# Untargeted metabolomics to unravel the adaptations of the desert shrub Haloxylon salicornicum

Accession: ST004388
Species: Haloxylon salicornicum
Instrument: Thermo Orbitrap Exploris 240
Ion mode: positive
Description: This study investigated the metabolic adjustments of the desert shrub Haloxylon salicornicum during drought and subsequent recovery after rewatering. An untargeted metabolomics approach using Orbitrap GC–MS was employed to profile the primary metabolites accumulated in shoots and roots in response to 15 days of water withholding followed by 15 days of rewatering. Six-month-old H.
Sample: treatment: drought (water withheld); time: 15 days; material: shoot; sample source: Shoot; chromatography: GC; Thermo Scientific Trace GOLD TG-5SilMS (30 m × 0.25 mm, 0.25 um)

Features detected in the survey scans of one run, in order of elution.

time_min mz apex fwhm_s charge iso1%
21.47 201.038 1.6e7 4 1 11
21.47 58.023 1.0e7 3 - -
21.47 61.011 4.7e7 3 - -
21.47 43.000 2.0e7 2 - -
21.47 53.039 1.0e7 2 - -
21.47 99.026 1.0e7 4 - -
21.47 72.039 2.1e7 3 - -
21.47 139.058 9.8e6 2 - -
21.47 74.050 4.8e7 4 - -
21.47 287.113 1.2e7 4 - -
21.47 241.108 1.4e7 4 - -
21.48 45.016 6.6e7 0 - -
21.48 74.046 5.9e7 0 - -
21.48 59.031 3.6e7 0 - -
21.49 297.134 1.7e7 1 1 24
21.53 186.095 1.8e7 1 - -
21.54 129.073 1.9e7 4 - -
21.54 117.073 2.5e7 3 - -
21.54 219.123 1.2e7 3 - -
21.55 131.052 1.0e7 3 - -
21.56 45.016 1.2e7 1 - -
21.63 349.169 2.2e7 3 - -
21.63 189.076 2.0e7 4 - -
21.63 45.016 1.2e7 3 - -
21.64 75.044 1.1e7 1 - -
21.64 259.118 3.2e7 4 - -
21.64 147.066 2.9e7 5 - -
21.64 292.134 1.3e7 4 - -
21.64 361.169 3.2e7 4 - -
21.64 191.092 2.7e7 5 - -
21.64 169.068 2.3e7 5 - -
21.64 75.044 1.1e7 0 - -
21.64 45.016 1.2e7 1 - -
21.65 75.044 1.0e7 2 - -
21.65 45.016 1.1e7 4 - -
21.68 67.054 2.0e7 2 - -
21.68 56.062 1.6e7 1 1 9
21.68 43.054 7.1e7 0 1 4
21.68 55.054 6.0e7 2 1 4
21.68 69.070 4.6e7 1 1 5
21.68 83.086 2.3e7 1 1 7
21.68 70.078 1.7e7 1 - -
21.68 111.117 1.1e7 2 1 8
21.68 85.101 5.6e7 1 1 7
21.68 97.101 2.4e7 1 - -
21.68 56.062 1.7e7 0 1 9
21.69 41.039 3.9e7 1 - -
21.70 100.039 1.0e7 2 - -
21.74 75.044 9.6e6 3 - -
21.74 129.073 4.0e7 2 1 5
21.74 349.169 1.9e7 2 - -
21.74 45.016 9.8e6 1 - -
21.74 75.044 9.9e6 1 1 4
21.74 191.092 2.3e7 5 - -
21.87 91.057 3.4e7 1 - -
21.88 75.026 5.8e7 1 - -
21.88 75.044 4.7e7 1 - -
21.88 81.034 2.8e7 1 - -
21.90 45.016 5.3e7 1 - -
21.90 81.034 3.3e7 0 - -
21.90 73.043 9.9e6 1 - -
21.90 59.031 3.0e7 1 - -
21.90 439.202 1.8e7 12 - -
21.90 438.205 3.1e7 12 - -
21.91 55.018 1.1e7 2 - -
21.91 69.034 1.7e7 3 - -
21.92 75.044 5.5e7 0 - -
21.92 59.031 3.9e7 1 - -
21.92 75.044 5.9e7 0 - -
21.93 59.031 4.3e7 1 - -
21.93 361.147 1.7e7 1 - -
21.95 59.031 4.7e7 1 - -
21.95 75.044 7.3e7 0 - -
21.95 81.034 5.3e7 3 - -
21.95 61.011 4.5e7 4 - -
21.96 59.031 5.8e7 1 - -
21.96 331.158 4.9e7 11 - -
21.96 347.154 3.3e7 10 - -
21.96 81.034 5.8e7 1 - -
21.96 171.065 3.4e7 10 - -
21.96 245.103 2.0e7 10 - -
21.97 218.109 5.7e7 11 - -
21.97 364.168 2.7e7 11 - -
21.97 171.083 1.3e7 10 - -
21.97 244.125 5.4e7 10 - -
21.97 245.121 2.0e7 10 - -
21.97 141.073 1.9e7 9 - -
21.97 139.058 1.8e7 10 - -
21.97 81.034 6.2e7 1 - -
21.97 61.011 5.3e7 1 - -
21.97 59.031 6.8e7 1 - -
21.97 320.160 1.9e7 10 - -
21.97 241.108 1.9e7 10 - -
21.97 239.095 1.0e7 8 - -
21.98 319.158 6.0e7 11 - -
21.98 40.130 3.8e7 8 - -
21.98 229.108 3.5e7 10 - -
21.98 227.128 2.5e7 10 - -
21.98 113.042 1.5e7 10 - -
21.98 149.061 1.4e7 5 - -
